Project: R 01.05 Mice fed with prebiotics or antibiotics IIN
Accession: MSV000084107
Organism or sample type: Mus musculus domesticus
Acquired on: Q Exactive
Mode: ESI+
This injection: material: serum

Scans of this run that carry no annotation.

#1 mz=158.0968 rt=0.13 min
55.935 60
70.943 8
72.938 11
78.998 13
88.969 6
97.008 66
106.992 45
111.969 10
125.003 100
128.951 21
135.946 10
146.962 15
153.957 8
158.097 59

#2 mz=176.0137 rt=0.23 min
55.935 49
78.998 11
88.969 7
90.948 7
97.008 47
106.992 50
125.003 100
125.961 8
128.951 25
135.946 13
146.962 17
153.956 9
158.003 25
176.014 12

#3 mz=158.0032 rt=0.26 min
53.040 8
55.935 48
70.943 5
72.938 7
78.998 17
90.948 5
95.050 5
97.008 66
106.992 51
111.969 8
125.003 100
128.951 10
135.946 7
146.961 7

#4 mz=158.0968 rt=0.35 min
55.935 60
70.943 7
72.938 9
78.998 14
90.949 6
97.008 61
106.992 44
111.969 8
125.003 100
128.951 13
135.946 8
146.962 10
153.956 7
158.097 57

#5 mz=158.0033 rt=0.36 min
53.039 6
55.935 36
70.943 6
72.938 6
78.998 16
90.948 5
97.008 63
106.993 47
111.969 8
125.003 100
128.951 11
135.946 6
146.961 10
153.956 5

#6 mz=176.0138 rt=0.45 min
55.935 41
72.938 7
78.998 9
88.969 7
90.949 6
97.008 47
106.993 47
125.003 100
128.951 20
135.946 8
146.962 15
153.956 7
158.003 26
176.014 13

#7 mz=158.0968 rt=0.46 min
55.935 54
70.943 6
72.938 10
78.998 14
97.008 61
106.993 46
111.969 7
125.003 100
128.951 13
135.946 7
141.018 6
146.962 9
153.956 8
158.097 52

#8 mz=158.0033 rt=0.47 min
53.040 7
55.935 39
70.943 4
72.938 6
78.998 14
90.948 5
95.050 5
97.008 67
106.993 48
111.969 7
125.003 100
128.951 11
135.946 6
146.961 7

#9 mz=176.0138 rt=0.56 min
55.935 49
72.938 6
78.998 11
88.969 8
97.008 50
106.992 49
125.003 100
125.961 6
128.951 27
135.946 11
146.962 19
153.956 7
158.003 27
176.014 12

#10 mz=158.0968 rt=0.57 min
53.040 6
55.935 58
72.938 9
78.998 13
97.008 65
106.993 50
111.969 8
125.003 100
128.951 14
135.946 8
141.018 6
146.962 11
153.956 7
158.097 51

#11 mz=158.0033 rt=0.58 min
53.040 6
55.935 35
70.943 5
72.938 6
78.998 15
95.050 4
97.008 63
106.993 44
111.969 8
125.003 100
128.951 10
135.946 5
146.962 7
153.956 4

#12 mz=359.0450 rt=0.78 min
62.983 25
96.922 12
132.003 12
146.019 4
189.062 3
199.991 9
204.025 5
232.896 3
255.033 3
257.048 4
269.049 25
287.059 5
301.039 10
359.044 100

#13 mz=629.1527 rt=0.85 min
62.983 4
132.003 12
138.053 4
146.019 4
175.046 5
178.009 3
203.076 5
204.025 14
233.052 3
247.067 3
279.057 8
315.080 16
337.062 100
629.153 35

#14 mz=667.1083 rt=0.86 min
148.878 6
272.339 6
315.079 45
331.055 17
375.018 90
406.395 7
442.330 6
530.843 7
667.108 100

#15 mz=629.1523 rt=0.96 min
132.003 12
138.053 3
146.019 4
164.029 3
175.046 4
178.008 4
203.077 8
204.025 13
233.051 3
247.067 3
279.056 10
315.079 15
337.062 100
629.153 32

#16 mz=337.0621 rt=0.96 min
62.983 8
132.004 15
138.053 4
146.019 5
175.046 4
178.009 4
203.077 8
204.025 18
217.056 3
221.051 2
221.087 3
233.051 4
279.057 9
337.062 100

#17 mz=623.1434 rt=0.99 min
56.966 42
125.108 7
164.023 7
199.076 6
201.057 5
225.055 13
243.065 23
261.076 5
269.045 7
287.055 43
303.734 5
305.067 15
331.052 100
623.139 55

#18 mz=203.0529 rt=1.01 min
56.051 8
70.066 20
84.045 7
94.886 6
116.071 10
131.020 6
182.828 6
203.052 100

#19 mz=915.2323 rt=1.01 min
55.934 3
56.966 17
164.024 4
199.076 5
200.025 3
225.055 7
243.065 7
269.045 5
287.055 17
305.066 5
331.052 100
371.796 3
623.135 28
626.006 3

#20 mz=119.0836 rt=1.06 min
55.055 7
56.058 19
72.082 31
73.085 100

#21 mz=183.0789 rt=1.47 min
72.938 6
91.055 5
92.058 22
96.053 7
113.964 14
119.049 7
120.053 32
123.044 11
124.048 30
131.975 5
136.076 15
137.079 100
148.047 17
166.058 58

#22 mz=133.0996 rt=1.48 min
69.071 4
70.074 18
86.097 22
87.100 100

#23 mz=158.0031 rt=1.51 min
53.039 6
55.935 9
78.998 14
84.081 3
95.050 3
97.008 59
106.992 44
111.969 3
112.076 4
112.112 4
125.003 100
128.951 2
141.000 3
141.019 3

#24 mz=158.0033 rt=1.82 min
53.040 5
55.935 13
70.943 3
78.998 13
95.050 3
97.008 59
106.993 44
111.969 4
125.003 100
128.951 4
129.979 2
135.946 2
141.018 3
146.962 2

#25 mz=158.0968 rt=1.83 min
53.040 7
55.935 18
70.943 3
72.938 3
78.998 15
95.050 4
97.008 64
106.993 47
111.969 4
125.003 100
128.951 5
141.018 5
146.962 4
158.097 42

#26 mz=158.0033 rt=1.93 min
53.040 11
55.935 19
70.943 3
78.998 15
88.953 3
95.050 6
97.008 70
106.992 48
111.969 7
112.076 3
125.003 100
128.951 4
129.979 4
141.018 3

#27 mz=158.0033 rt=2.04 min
53.039 6
55.935 15
70.943 3
78.998 16
88.953 3
95.050 5
97.008 62
106.992 46
111.969 5
112.077 2
125.003 100
128.951 2
135.946 2
146.961 3

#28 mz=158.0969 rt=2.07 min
53.040 7
55.935 18
70.943 3
72.938 3
78.998 15
95.050 4
97.008 60
106.993 43
111.968 5
125.003 100
128.951 5
135.945 4
146.961 4
158.097 47

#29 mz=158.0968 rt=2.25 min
53.039 6
55.935 22
70.943 3
72.938 3
78.998 15
95.050 3
97.008 66
106.992 44
111.969 6
125.003 100
128.951 6
141.018 5
146.962 4
158.097 43

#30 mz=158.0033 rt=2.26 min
53.040 7
55.935 18
70.943 2
72.938 3
78.998 13
95.050 4
97.008 62
106.993 42
111.969 5
125.003 100
128.951 4
129.979 2
135.945 2
146.962 4

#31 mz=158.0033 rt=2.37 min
53.039 5
55.935 17
70.943 4
78.998 14
95.050 5
97.008 62
106.992 45
111.969 5
112.076 3
125.003 100
128.951 5
141.001 3
146.962 3
153.956 2

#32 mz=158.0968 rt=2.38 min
53.040 6
55.935 23
70.943 3
72.938 4
78.998 14
95.050 4
97.008 64
106.993 45
111.969 4
125.003 100
128.951 6
141.018 4
146.962 4
158.097 42

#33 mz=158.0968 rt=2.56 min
53.039 5
55.935 24
70.943 4
72.938 4
78.998 15
95.050 4
97.008 61
106.993 42
111.969 5
125.003 100
128.951 5
141.019 4
146.962 5
158.097 42

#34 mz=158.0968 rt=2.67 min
53.039 6
55.935 22
72.938 3
78.998 14
95.050 4
97.008 58
106.993 43
111.969 5
125.003 100
128.951 6
135.945 4
141.019 5
146.962 6
158.097 40

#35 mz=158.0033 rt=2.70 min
53.040 6
55.935 17
70.943 3
72.938 3
78.998 15
95.050 3
97.008 54
106.993 45
111.969 6
125.003 100
128.951 5
141.018 2
146.962 4
158.003 3

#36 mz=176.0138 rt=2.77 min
55.935 19
56.050 3
78.998 8
88.969 3
97.008 51
102.056 4
106.992 51
125.003 100
128.951 8
135.946 5
146.962 6
153.956 3
158.003 27
176.014 14

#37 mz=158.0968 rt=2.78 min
53.040 5
55.935 20
70.943 3
78.998 14
95.050 4
97.008 59
106.992 41
111.969 5
125.003 100
128.951 6
135.946 3
141.018 3
146.961 4
158.097 37

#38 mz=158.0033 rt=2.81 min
53.040 5
55.935 19
70.943 4
72.938 3
78.998 17
95.050 4
97.008 65
106.992 48
111.969 6
125.003 100
128.951 5
129.979 3
135.945 3
146.962 4

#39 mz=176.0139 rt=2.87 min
55.935 17
60.987 4
78.998 14
88.969 3
97.008 50
102.056 5
106.993 50
125.003 100
128.951 10
130.065 4
135.946 6
146.961 9
158.003 26
176.014 15

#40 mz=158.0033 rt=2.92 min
53.039 9
55.935 19
70.943 4
78.998 13
95.050 4
97.008 68
106.993 52
111.969 6
112.076 3
125.003 100
128.951 4
129.979 4
141.000 3
146.961 4

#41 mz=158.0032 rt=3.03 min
53.039 5
55.935 20
70.943 2
72.938 4
78.998 12
95.050 4
97.008 66
106.992 45
111.969 4
112.113 4
125.003 100
128.951 3
129.979 3
146.961 4

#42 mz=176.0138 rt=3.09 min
55.935 20
56.050 3
69.086 3
72.938 3
78.998 9
97.008 46
102.056 5
106.992 50
125.003 100
128.951 11
135.946 4
146.962 9
158.003 24
176.014 13

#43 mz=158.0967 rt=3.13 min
53.039 5
55.935 27
70.943 5
78.998 13
95.050 4
97.008 62
106.992 46
111.969 5
125.003 100
128.951 6
135.946 4
141.018 4
146.961 6
158.097 39

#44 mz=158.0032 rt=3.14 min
53.040 5
55.935 19
70.943 5
72.938 4
78.998 16
95.050 3
97.008 65
106.992 49
111.969 6
125.003 100
128.951 6
135.946 3
141.018 4
146.961 3

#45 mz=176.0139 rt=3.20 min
55.935 22
56.050 4
78.998 9
88.969 4
97.008 49
102.056 4
106.992 51
125.003 100
128.951 12
135.946 8
146.962 8
153.957 4
158.003 26
176.014 14

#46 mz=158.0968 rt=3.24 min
53.040 5
55.935 29
72.938 4
78.998 13
95.050 4
97.008 63
106.993 45
111.969 7
125.003 100
128.951 8
135.945 4
141.018 4
146.961 5
158.097 41

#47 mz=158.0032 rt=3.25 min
53.039 6
55.935 21
70.943 4
72.938 3
78.998 14
95.050 5
97.008 62
106.993 44
111.969 5
125.003 100
128.951 5
141.018 3
146.962 4
158.003 3

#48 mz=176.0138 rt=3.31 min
55.935 22
78.998 13
88.969 4
97.008 46
102.055 4
106.992 51
125.003 100
125.962 4
128.951 15
135.946 4
146.962 7
153.956 4
158.003 22
176.014 13

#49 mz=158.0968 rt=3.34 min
53.040 6
55.935 29
70.943 4
72.938 5
78.998 17
95.050 5
97.008 61
106.993 50
111.969 6
125.003 100
128.951 8
141.019 5
146.961 6
158.097 46

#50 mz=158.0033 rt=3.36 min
53.039 7
54.948 3
55.935 20
70.943 5
72.938 4
78.998 15
88.953 3
95.050 5
97.008 66
106.992 50
111.969 7
125.003 100
128.951 4
146.961 3

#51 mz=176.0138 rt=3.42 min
55.935 19
69.087 3
78.998 12
97.008 39
102.056 3
106.992 48
125.003 100
128.951 8
130.065 3
135.946 6
146.962 6
153.955 3
158.003 27
176.014 12

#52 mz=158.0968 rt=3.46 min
53.040 5
55.935 27
70.943 4
72.938 5
78.998 15
95.050 4
97.008 68
106.993 49
111.969 9
125.003 100
128.951 7
135.946 4
146.962 5
158.097 50

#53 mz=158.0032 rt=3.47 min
53.040 6
54.948 3
55.935 20
70.943 5
72.938 3
78.998 14
95.050 3
97.008 68
106.993 52
111.969 8
125.003 100
128.951 6
135.946 3
146.962 3

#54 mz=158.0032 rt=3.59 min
53.039 6
55.935 21
70.943 5
78.998 14
95.050 4
97.008 63
106.992 44
111.969 9
125.003 100
128.951 6
129.979 3
135.945 4
146.961 4
158.004 3

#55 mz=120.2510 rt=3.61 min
53.040 7
91.055 8
93.071 40
103.055 100

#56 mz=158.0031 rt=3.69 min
53.039 7
54.948 3
55.935 19
70.943 5
72.938 3
78.998 15
95.050 4
97.008 60
106.992 45
111.969 8
125.003 100
128.951 4
146.961 3
158.003 3

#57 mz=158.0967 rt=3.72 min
53.039 7
55.935 27
70.943 4
72.938 5
78.998 14
97.008 63
106.992 48
111.969 8
125.003 100
128.951 7
135.946 4
141.019 5
146.961 4
158.097 40

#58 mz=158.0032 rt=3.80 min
53.040 7
54.948 3
55.935 17
70.943 5
72.938 4
78.998 16
95.050 4
97.008 59
106.992 47
111.969 5
125.003 100
128.951 4
141.018 3
146.961 4

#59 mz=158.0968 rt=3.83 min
53.040 6
55.935 31
70.943 5
78.998 16
95.050 5
97.008 69
106.992 49
111.969 7
125.003 100
128.951 8
135.946 5
141.018 4
146.962 5
158.097 47

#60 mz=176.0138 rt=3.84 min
55.935 26
72.938 4
78.998 11
88.969 5
97.008 38
102.056 4
106.992 45
125.003 100
128.951 14
135.946 6
146.962 9
153.957 4
158.003 26
176.014 13

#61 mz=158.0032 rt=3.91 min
53.039 6
55.935 20
70.943 4
78.998 13
88.953 4
95.050 3
97.008 60
106.992 42
111.969 7
125.003 100
128.951 6
129.979 3
146.961 4
158.003 4

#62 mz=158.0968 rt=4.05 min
53.040 7
55.935 30
70.943 6
72.938 4
78.998 16
95.050 6
97.008 65
106.992 46
111.969 5
125.003 100
128.951 9
135.945 5
146.962 6
158.097 40

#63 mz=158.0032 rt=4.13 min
53.040 6
54.948 3
55.935 21
70.943 3
72.938 3
78.998 15
95.050 4
97.008 61
106.992 43
111.969 6
125.003 100
128.951 4
135.946 3
146.961 4

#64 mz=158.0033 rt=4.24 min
53.039 3
55.935 15
72.938 2
78.998 15
95.050 2
97.008 66
106.992 49
125.003 100
128.951 4
146.962 3
158.003 2

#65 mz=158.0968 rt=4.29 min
53.039 3
55.935 16
72.938 2
78.998 14
90.948 2
95.050 3
97.008 62
106.992 43
125.003 100
128.951 3
130.065 2
141.018 3
146.961 4
158.097 34

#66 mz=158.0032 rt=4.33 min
53.040 2
55.935 9
60.987 2
78.998 13
95.050 2
97.008 57
106.992 42
112.076 2
125.003 100
128.951 3
146.961 3
148.019 2
158.003 2

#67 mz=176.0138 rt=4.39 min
55.935 6
68.080 5
78.998 10
81.034 3
97.008 45
102.056 4
106.993 48
125.003 100
128.951 4
130.008 3
130.065 3
148.018 5
158.003 21
176.014 12

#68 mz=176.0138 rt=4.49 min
55.935 7
56.050 3
78.998 13
97.008 47
102.056 4
106.992 50
125.003 100
128.951 2
130.008 3
130.065 4
146.962 3
148.019 7
158.003 25
176.014 12

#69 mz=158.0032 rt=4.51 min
53.040 2
55.935 8
70.066 3
78.998 15
97.008 63
106.992 45
112.076 2
120.024 3
125.003 100
130.008 3
146.962 2
148.019 4
158.003 3

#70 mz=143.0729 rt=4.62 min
50.920 5
55.019 8
69.034 16
97.008 10
97.029 6
116.063 8
120.024 18
125.023 7
143.073 100

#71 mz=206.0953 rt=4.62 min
118.065 9
119.069 17
133.084 6
144.080 2
145.085 14
146.060 15
147.064 59
160.095 7
171.063 5
188.071 4
189.074 100

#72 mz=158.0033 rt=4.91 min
55.935 6
78.998 16
95.086 8
97.008 64
106.993 54
112.076 4
112.113 4
120.024 3
125.003 100
130.008 6
130.066 5
141.018 3
148.019 9
158.003 4

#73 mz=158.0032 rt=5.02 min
53.039 3
55.935 5
78.998 12
95.086 2
97.008 60
106.992 49
112.077 2
112.113 3
120.024 4
125.003 100
130.008 5
130.065 3
148.019 8

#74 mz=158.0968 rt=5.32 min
55.935 5
78.998 16
93.037 5
95.086 3
97.008 59
106.992 48
112.076 3
112.113 4
120.024 6
125.003 100
130.008 6
141.018 5
148.019 10
158.097 78

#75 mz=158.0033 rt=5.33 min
55.935 3
78.998 11
97.008 65
106.992 47
112.076 4
112.112 3
120.024 6
125.003 100
130.008 11
130.066 3
141.018 2
148.019 12
158.003 2

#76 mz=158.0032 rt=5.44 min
55.935 7
78.998 13
97.008 63
106.992 45
112.076 3
112.112 2
117.961 2
120.024 5
125.003 100
130.008 7
130.065 7
141.019 2
148.018 9
158.003 3

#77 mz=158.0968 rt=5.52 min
55.935 4
78.998 16
95.086 3
97.008 64
106.993 42
112.076 3
112.112 3
120.024 6
125.003 100
130.008 6
130.066 2
141.018 6
148.019 11
158.097 82

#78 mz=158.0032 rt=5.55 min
53.039 2
55.935 5
78.998 14
97.008 63
106.992 42
112.076 3
120.024 5
125.003 100
130.008 9
130.066 3
148.018 14
158.003 4

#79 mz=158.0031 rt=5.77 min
55.935 2
72.938 2
78.998 17
95.086 2
97.008 59
106.993 44
112.076 3
112.113 2
120.024 7
125.003 100
130.008 8
141.018 4
148.019 15
158.003 3

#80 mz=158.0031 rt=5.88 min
55.935 4
78.998 16
95.086 2
97.008 76
106.992 49
112.076 4
112.113 3
120.024 7
125.003 100
130.008 11
141.019 4
148.019 13
158.003 3

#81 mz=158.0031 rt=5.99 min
55.935 3
58.066 3
60.988 2
78.998 15
97.008 65
106.992 45
112.076 4
112.113 2
120.024 7
125.003 100
130.009 10
130.065 2
141.018 5
148.019 11

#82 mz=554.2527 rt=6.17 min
63.906 2
163.978 3
237.803 3
500.214 12
518.224 4
536.237 10
554.251 100

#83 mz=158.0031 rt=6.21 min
68.069 6
78.998 15
95.050 3
95.086 3
97.008 63
106.992 46
112.076 3
120.024 6
125.003 100
130.008 11
130.065 4
141.019 6
148.019 12
158.003 3

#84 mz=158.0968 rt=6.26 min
55.935 5
76.933 2
78.998 17
97.008 69
106.992 49
112.076 5
120.024 9
125.003 100
130.008 9
130.065 4
141.018 6
148.018 16
158.097 90

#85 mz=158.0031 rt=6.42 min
55.935 4
58.066 3
78.998 18
97.008 69
106.993 49
112.076 5
112.113 3
120.024 7
125.003 100
130.008 11
141.019 5
148.019 11
158.003 2

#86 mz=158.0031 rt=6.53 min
55.935 3
68.916 2
78.998 17
97.008 74
106.993 51
112.076 3
112.113 4
120.024 9
125.003 100
130.008 11
130.065 3
141.018 5
148.019 13
158.003 3

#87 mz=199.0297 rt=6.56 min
55.055 4
55.935 6
74.097 30
78.998 14
97.008 37
100.076 5
106.992 63
125.003 100
128.951 7
130.008 8
146.962 3
148.019 11
158.003 53
176.014 24

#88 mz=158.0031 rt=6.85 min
55.935 2
58.066 3
78.998 14
97.008 69
106.993 49
112.076 2
112.112 2
120.024 10
125.003 100
130.009 10
141.018 2
148.018 18
158.003 3

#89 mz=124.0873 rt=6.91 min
61.975 11
70.096 11
96.045 39
112.040 80
124.088 100

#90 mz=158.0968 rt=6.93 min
53.039 2
55.935 4
78.998 17
97.008 62
106.993 48
112.076 2
117.960 2
120.024 7
125.003 100
130.008 11
141.018 6
148.019 19
158.097 89

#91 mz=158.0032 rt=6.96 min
55.935 3
78.998 16
97.008 66
106.993 43
120.024 9
125.003 100
130.008 10
141.019 4
148.019 11
